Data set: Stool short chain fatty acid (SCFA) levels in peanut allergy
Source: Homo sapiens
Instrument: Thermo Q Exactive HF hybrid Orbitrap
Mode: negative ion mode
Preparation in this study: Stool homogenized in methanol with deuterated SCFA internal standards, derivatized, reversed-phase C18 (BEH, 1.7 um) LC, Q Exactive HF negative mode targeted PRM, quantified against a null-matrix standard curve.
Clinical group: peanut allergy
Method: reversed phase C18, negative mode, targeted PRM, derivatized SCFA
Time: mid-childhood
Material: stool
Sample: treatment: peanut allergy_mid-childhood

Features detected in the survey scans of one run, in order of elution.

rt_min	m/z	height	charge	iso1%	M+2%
4.21	320.903	2.0e4	-	-	-
4.21	224.882	2.0e4	-	-	-
4.21	282.949	1.8e4	-	-	-
4.21	334.869	1.2e4	-	-	-
4.21	276.922	1.1e4	-	-	-
4.22	169.832	2.4e4	-	-	-
4.22	369.905	1.7e4	-	-	-
4.22	295.881	1.6e4	-	-	-
4.22	196.945	1.4e4	-	-	-
4.22	181.015	1.1e4	-	-	-
4.22	231.087	1.0e4	-	-	-
4.22	207.050	9.1e3	-	-	-
4.22	157.061	8.6e3	-	-	-
4.22	223.901	2.4e4	-	-	-
4.22	345.901	1.4e4	-	-	-
4.22	284.886	1.4e4	-	-	-
4.22	288.914	1.2e4	-	-	-
4.22	236.911	1.0e4	-	-	-
4.22	219.930	8.7e3	-	-	-
4.22	204.956	8.1e3	-	-	-
4.23	206.839	1.7e4	-	-	-
4.23	272.880	1.3e4	-	-	-
4.23	171.940	1.3e4	-	-	-
4.23	175.060	1.2e4	-	-	-
4.23	456.878	9.4e3	-	-	-
4.23	319.115	2.3e4	-	-	-
4.23	282.953	1.2e4	-	-	-
4.23	226.069	8.7e3	-	-	-
4.24	196.943	1.3e4	-	-	-
4.24	288.953	9.8e3	-	-	-
4.24	417.924	9.3e3	-	-	-
4.24	492.805	9.2e3	-	-	-
4.24	345.864	1.6e4	-	-	-
4.24	365.848	1.0e4	-	-	-
4.24	216.870	1.0e4	-	-	-
4.24	268.920	8.9e3	-	-	-
4.25	224.912	1.9e4	-	-	-
4.25	177.904	1.2e4	-	-	-
4.26	406.257	1.5e4	-	-	-
4.26	159.084	1.1e4	-	-	-
4.26	290.903	2.1e4	-	-	-
4.26	341.905	1.2e4	-	-	-
4.26	284.915	1.1e4	-	-	-
4.26	334.860	9.2e3	-	-	-
4.27	180.911	1.2e4	-	-	-
4.27	266.994	1.0e4	-	-	-
4.27	220.923	9.9e3	-	-	-
4.27	172.870	9.5e3	-	-	-
4.27	384.874	8.5e3	-	-	-
4.27	249.934	1.9e4	-	-	-
4.27	159.964	1.8e4	-	-	-
4.27	369.860	1.6e4	-	-	-
4.27	377.857	1.5e4	-	-	-
4.27	301.934	1.3e4	-	-	-
4.27	178.878	7.9e3	-	-	-
4.27	223.901	2.3e4	-	-	-
4.27	249.918	1.5e4	-	-	-
4.27	305.917	1.4e4	-	-	-
4.28	244.887	2.0e4	-	-	-
4.28	226.899	1.4e4	-	-	-
4.28	207.877	1.0e4	-	-	-
4.28	168.946	9.6e3	-	-	-
4.28	233.946	2.8e4	-	-	-
4.28	178.814	9.2e3	-	-	-
4.28	364.877	8.9e3	-	-	-
4.29	363.869	2.1e4	-	-	-
4.29	235.861	1.6e4	-	-	-
4.29	199.097	1.1e4	-	-	-
4.29	240.886	1.0e4	-	-	-
4.29	156.986	9.2e3	-	-	-
4.29	388.891	2.2e4	-	-	-
4.29	216.888	1.4e4	-	-	-
4.29	265.927	1.4e4	-	-	-
4.29	247.884	1.1e4	-	-	-
4.29	169.049	9.7e3	-	-	-
4.29	418.845	9.7e3	-	-	-
4.29	237.924	9.6e3	-	-	-
4.30	204.901	2.5e4	-	-	-
4.30	261.919	1.1e4	-	-	-
4.30	186.911	1.1e4	-	-	-
4.30	344.821	1.1e4	-	-	-
4.30	319.983	1.0e4	-	-	-
4.30	193.926	7.7e3	-	-	-
4.30	370.886	2.7e4	-	-	-
4.30	264.928	1.7e4	-	-	-
4.30	359.852	1.3e4	-	-	-
4.30	210.983	1.2e4	-	-	-
4.30	492.805	8.5e3	-	-	-
4.31	171.026	1.7e4	-	-	-
4.31	207.050	9.7e3	-	-	-
4.31	371.849	9.5e3	-	-	-
4.31	214.892	9.1e3	-	-	-
4.31	269.844	8.6e3	-	-	-
4.31	168.919	8.5e3	-	-	-
4.31	176.816	7.4e3	-	-	-
4.31	185.042	1.9e4	-	-	-
4.31	360.857	1.1e4	-	-	-
4.31	191.931	8.6e3	-	-	-
4.32	429.859	2.7e4	-	-	-
4.32	306.877	1.2e4	-	-	-
4.32	159.101	1.1e4	-	-	-
4.32	168.835	1.1e4	-	-	-
4.32	163.846	8.7e3	-	-	-
4.32	223.901	2.1e4	-	-	-
4.32	286.969	1.6e4	-	-	-
4.32	187.060	8.8e3	-	-	-
4.33	456.878	8.4e3	-	-	-
4.33	265.030	2.1e4	-	-	-
4.33	267.923	9.9e3	-	-	-
4.34	365.888	2.1e4	-	-	-
4.34	351.900	1.6e4	-	-	-
4.34	174.001	1.2e4	-	-	-
4.34	272.898	1.1e4	-	-	-
4.34	158.892	1.0e4	-	-	-
4.34	388.873	8.5e3	-	-	-
4.34	212.886	1.3e4	-	-	-
4.34	240.924	1.2e4	-	-	-
4.35	215.926	2.5e4	-	-	-
4.35	312.083	1.2e4	-	-	-
4.35	226.069	1.1e4	-	-	-
4.35	184.889	1.0e4	-	-	-
4.35	319.889	9.5e3	-	-	-
4.35	254.880	8.6e3	-	-	-
4.35	160.914	2.2e4	-	-	-
4.35	272.889	2.0e4	-	-	-
4.35	216.870	9.2e3	-	-	-
4.36	355.855	1.8e4	-	-	-
4.36	292.986	1.7e4	-	-	-
4.36	180.929	1.3e4	-	-	-
4.36	327.859	1.1e4	-	-	-
4.36	255.861	1.0e4	-	-	-
4.36	284.906	9.4e3	-	-	-
4.36	216.898	1.8e4	-	-	-
4.36	266.994	1.2e4	-	-	-
4.36	312.858	9.8e3	-	-	-
4.36	391.896	9.2e3	-	-	-
4.36	283.913	2.6e4	-	-	-
4.36	290.873	2.0e4	-	-	-
4.36	259.013	1.3e4	-	-	-
4.36	160.911	1.3e4	-	-	-
4.36	306.877	1.2e4	-	-	-
4.36	269.906	1.1e4	-	-	-
4.36	211.914	1.1e4	-	-	-
4.36	250.915	1.0e4	-	-	-
4.36	161.893	1.0e4	-	-	-
4.36	267.046	9.2e3	-	-	-
4.36	333.915	8.7e3	-	-	-
4.36	287.916	8.4e3	-	-	-
4.36	253.860	8.2e3	-	-	-
4.37	154.995	1.8e4	-	-	-
4.37	200.940	1.3e4	-	-	-
4.37	176.900	1.3e4	-	-	-
4.37	358.860	1.1e4	-	-	-
4.37	393.849	1.1e4	-	-	-
4.37	219.930	9.5e3	-	-	-
4.37	204.966	9.3e3	-	-	-
4.37	345.893	8.9e3	-	-	-
4.38	186.911	9.5e3	-	-	-
4.38	207.877	8.8e3	-	-	-
4.38	273.884	6.8e3	-	-	-
4.38	306.084	1.3e4	-	-	-
4.38	384.893	1.0e4	-	-	-
4.38	162.907	8.7e3	-	-	-
4.38	176.816	7.9e3	-	-	-
4.39	204.892	2.0e4	-	-	-
4.39	331.176	1.3e4	-	-	-
4.39	187.910	1.0e4	-	-	-
4.39	387.875	9.7e3	-	-	-
4.39	312.884	8.5e3	-	-	-
4.39	171.019	1.1e4	-	-	-
4.39	246.163	9.8e3	-	-	-
4.39	239.128	8.8e3	-	-	-
4.39	214.883	7.7e3	-	-	-
4.39	384.862	7.2e3	-	-	-
4.40	255.033	1.6e4	-	-	-
4.40	238.870	1.3e4	-	-	-
4.40	169.906	9.9e3	-	-	-
4.40	222.905	2.3e4	-	-	-
4.40	353.158	1.2e4	-	-	-
4.40	161.849	1.0e4	-	-	-
4.40	464.868	9.9e3	-	-	-
4.40	236.911	8.6e3	-	-	-
4.40	237.924	8.4e3	-	-	-
4.40	417.924	8.2e3	-	-	-
4.41	172.829	1.1e4	-	-	-
4.41	183.913	9.5e3	-	-	-
4.41	463.895	9.1e3	-	-	-
4.41	367.837	8.4e3	-	-	-
4.41	332.916	7.7e3	-	-	-
4.41	288.914	1.0e4	-	-	-
4.41	329.838	8.4e3	-	-	-
4.42	168.835	1.0e4	-	-	-
4.42	168.946	8.7e3	-	-	-
4.42	283.946	6.8e3	-	-	-
4.43	328.894	3.0e4	-	-	-
4.43	189.920	9.4e3	-	-	-
4.43	247.884	7.8e3	-	-	-
4.43	151.039	7.1e3	-	-	-
4.43	458.861	9.6e3	-	-	-
4.43	246.163	8.6e3	-	-	-
4.44	187.013	1.6e4	-	-	-
4.44	312.083	1.2e4	-	-	-
4.44	168.919	8.7e3	-	-	-
4.44	171.831	7.9e3	-	-	-
4.44	301.934	1.1e4	-	-	-
4.44	226.899	1.1e4	-	-	-
4.44	164.835	1.0e4	-	-	-
4.44	164.894	1.0e4	-	-	-
4.44	385.879	8.1e3	-	-	-
4.44	258.891	8.0e3	-	-	-
4.44	269.048	6.7e3	-	-	-
4.45	183.026	1.7e4	-	-	-
4.45	306.877	8.5e3	-	-	-
4.45	161.044	7.4e3	-	-	-
4.45	174.914	1.6e4	-	-	-
4.45	159.084	1.1e4	-	-	-
4.45	430.860	8.6e3	-	-	-
4.45	207.877	8.5e3	-	-	-
4.46	187.910	8.6e3	-	-	-
4.46	215.067	7.8e3	-	-	-
4.46	198.922	7.7e3	-	-	-
4.46	282.953	1.1e4	-	-	-
4.46	180.929	1.0e4	-	-	-
4.46	184.896	9.2e3	-	-	-
4.47	319.983	8.2e3	-	-	-
4.47	256.895	2.2e4	-	-	-
4.47	193.926	9.1e3	-	-	-
4.47	174.933	7.8e3	-	-	-
4.48	219.930	8.9e3	-	-	-
4.48	284.089	8.3e3	-	-	-
4.48	355.893	6.7e3	-	-	-
4.48	175.060	9.1e3	-	-	-
4.49	210.949	1.2e4	-	-	-
4.49	289.023	1.0e4	-	-	-
4.49	191.931	8.8e3	-	-	-
4.49	365.849	8.2e3	-	-	-
4.49	371.849	7.2e3	-	-	-
4.49	207.050	7.1e3	-	-	-
4.49	320.099	1.1e4	-	-	-
4.49	311.851	8.7e3	-	-	-
4.49	208.982	7.9e3	-	-	-
4.49	273.098	7.4e3	-	-	-
4.49	329.838	6.8e3	-	-	-
4.49	316.905	3.0e4	-	-	-
4.49	198.884	1.3e4	-	-	-
4.49	456.878	8.1e3	-	-	-
4.49	463.895	7.6e3	-	-	-
4.50	189.029	7.9e3	-	-	-
4.50	242.874	7.7e3	-	-	-
4.50	464.878	7.5e3	-	-	-
4.50	224.902	6.8e3	-	-	-
4.50	355.860	6.8e3	-	-	-
4.50	333.897	6.8e3	-	-	-
4.51	264.909	7.7e3	-	-	-
4.51	340.876	6.9e3	-	-	-
4.51	237.924	6.8e3	-	-	-
4.51	174.996	1.7e4	-	-	-
4.51	207.984	7.9e3	-	-	-
4.52	218.969	9.1e3	-	-	-
4.52	431.856	8.7e3	-	-	-
4.52	319.888	7.8e3	-	-	-
4.52	284.915	7.7e3	-	-	-
4.52	268.920	1.2e4	-	-	-
4.52	184.896	9.6e3	-	-	-
4.52	282.879	9.5e3	-	-	-
4.52	164.034	9.1e3	-	-	-
4.52	384.874	8.6e3	-	-	-
4.52	388.873	8.4e3	-	-	-
4.52	215.067	8.3e3	-	-	-
4.52	308.911	7.2e3	-	-	-
4.52	254.905	7.1e3	-	-	-
4.52	166.942	1.2e4	-	-	-
4.52	326.099	1.2e4	-	-	-
4.52	229.937	6.4e3	-	-	-
4.53	306.858	1.1e4	-	-	-
4.53	258.891	1.0e4	-	-	-
4.54	288.914	1.0e4	-	-	-
4.54	289.890	1.0e4	-	-	-
4.54	221.842	9.7e3	-	-	-
4.54	178.878	8.4e3	-	-	-
4.54	314.873	7.0e3	-	-	-
4.54	164.894	6.9e3	-	-	-
4.54	391.896	7.8e3	-	-	-
4.55	247.890	8.4e3	-	-	-
4.55	213.887	7.4e3	-	-	-
4.55	226.897	7.3e3	-	-	-
4.55	165.929	6.3e3	-	-	-
4.55	271.907	7.4e3	-	-	-
4.55	202.960	7.2e3	-	-	-
4.56	396.881	2.0e4	-	-	-
4.56	222.919	9.6e3	-	-	-
4.56	342.947	9.2e3	-	-	-
4.56	251.863	8.3e3	-	-	-
4.56	187.910	8.3e3	-	-	-
4.56	226.900	1.1e4	-	-	-
4.56	342.094	9.6e3	-	-	-
4.56	214.107	6.7e3	-	-	-
4.57	438.229	1.1e4	-	-	-
4.57	159.084	9.7e3	-	-	-
4.57	168.919	9.3e3	-	-	-
4.57	191.931	8.5e3	-	-	-
4.57	161.893	7.9e3	-	-	-
4.57	199.001	6.8e3	-	-	-
4.57	189.087	9.4e3	-	-	-
4.57	183.913	9.2e3	-	-	-
4.57	308.911	7.9e3	-	-	-
4.57	254.905	7.6e3	-	-	-
4.57	163.039	7.3e3	-	-	-
4.57	417.924	7.1e3	-	-	-
4.57	293.061	1.6e4	-	-	-
4.57	152.924	9.2e3	-	-	-
4.57	195.906	9.1e3	-	-	-
4.57	152.882	7.5e3	-	-	-
4.58	201.905	1.2e4	-	-	-
4.58	333.915	8.7e3	-	-	-
4.58	403.136	8.6e3	-	-	-
4.59	168.947	9.0e3	-	-	-
4.59	165.893	7.8e3	-	-	-
4.59	384.862	7.2e3	-	-	-
4.59	284.906	7.7e3	-	-	-
4.60	470.251	2.1e4	-	-	-
4.60	220.923	1.1e4	-	-	-
4.60	333.018	8.6e3	-	-	-
4.60	239.934	8.1e3	-	-	-
4.60	423.842	1.0e4	-	-	-
4.60	289.890	7.8e3	-	-	-
4.60	161.893	7.2e3	-	-	-
4.60	319.888	6.8e3	-	-	-
4.61	312.884	1.1e4	-	-	-
4.61	164.835	1.1e4	-	-	-
4.61	310.115	9.8e3	-	-	-
4.61	284.916	8.6e3	-	-	-
4.61	151.039	8.2e3	-	-	-
4.61	267.923	1.0e4	-	-	-
4.61	168.947	8.1e3	-	-	-
4.61	431.856	6.7e3	-	-	-
4.62	272.898	1.1e4	-	-	-
4.62	191.931	8.0e3	-	-	-
4.62	324.942	7.8e3	-	-	-
4.62	393.849	7.2e3	-	-	-
4.62	154.945	1.5e4	-	-	-
4.62	189.029	7.0e3	-	-	-
4.62	254.905	6.4e3	-	-	-
4.63	365.848	8.5e3	-	-	-
4.63	258.891	7.9e3	-	-	-
4.63	339.130	2.4e4	-	-	-
4.63	266.994	8.4e3	-	-	-
4.63	180.929	1.1e4	-	-	-
4.63	317.921	8.3e3	-	-	-
4.63	314.873	6.8e3	-	-	-
4.64	282.953	9.2e3	-	-	-
4.64	245.892	6.7e3	-	-	-
4.64	368.919	7.9e3	-	-	-
4.64	271.907	7.2e3	-	-	-
4.65	384.893	1.1e4	-	-	-
4.65	384.874	7.9e3	-	-	-
4.65	226.900	8.8e3	-	-	-
4.65	286.912	8.1e3	-	-	-
4.65	172.829	8.1e3	-	-	-
4.65	164.034	7.7e3	-	-	-
4.66	298.901	6.9e3	-	-	-
4.66	208.982	6.9e3	-	-	-
4.66	235.861	1.4e4	-	-	-
4.66	460.856	9.8e3	-	-	-
4.66	207.877	7.5e3	-	-	-
4.66	199.097	7.5e3	-	-	-
4.66	189.076	7.5e3	-	-	-
4.66	273.098	7.0e3	-	-	-
4.67	342.094	1.2e4	-	-	-
4.67	387.875	9.7e3	-	-	-
4.67	246.923	7.8e3	-	-	-
4.67	312.935	6.6e3	-	-	-
4.67	314.924	6.4e3	-	-	-
4.67	384.862	9.3e3	-	-	-
4.67	400.909	9.1e3	-	-	-
4.67	470.885	8.1e3	-	-	-
4.67	319.888	8.0e3	-	-	-
4.67	456.878	7.7e3	-	-	-
4.67	178.878	7.5e3	-	-	-
4.67	299.841	9.2e3	-	-	-
4.67	199.002	7.8e3	-	-	-
4.67	463.895	7.3e3	-	-	-
4.67	213.037	6.6e3	-	-	-
4.68	168.835	9.9e3	-	-	-
4.68	333.915	8.0e3	-	-	-
4.68	340.876	7.4e3	-	-	-
4.68	322.079	7.9e3	-	-	-
4.68	426.806	6.8e3	-	-	-
4.68	458.861	6.6e3	-	-	-
4.69	244.897	1.4e4	-	-	-
4.69	168.947	9.5e3	-	-	-
4.69	187.941	8.7e3	-	-	-
4.69	341.905	9.6e3	-	-	-
4.69	166.960	7.1e3	-	-	-
4.69	300.919	6.8e3	-	-	-
4.69	308.911	6.8e3	-	-	-
4.69	284.088	6.4e3	-	-	-
4.70	392.846	8.8e3	-	-	-
4.70	235.992	8.1e3	-	-	-
4.70	289.890	8.0e3	-	-	-
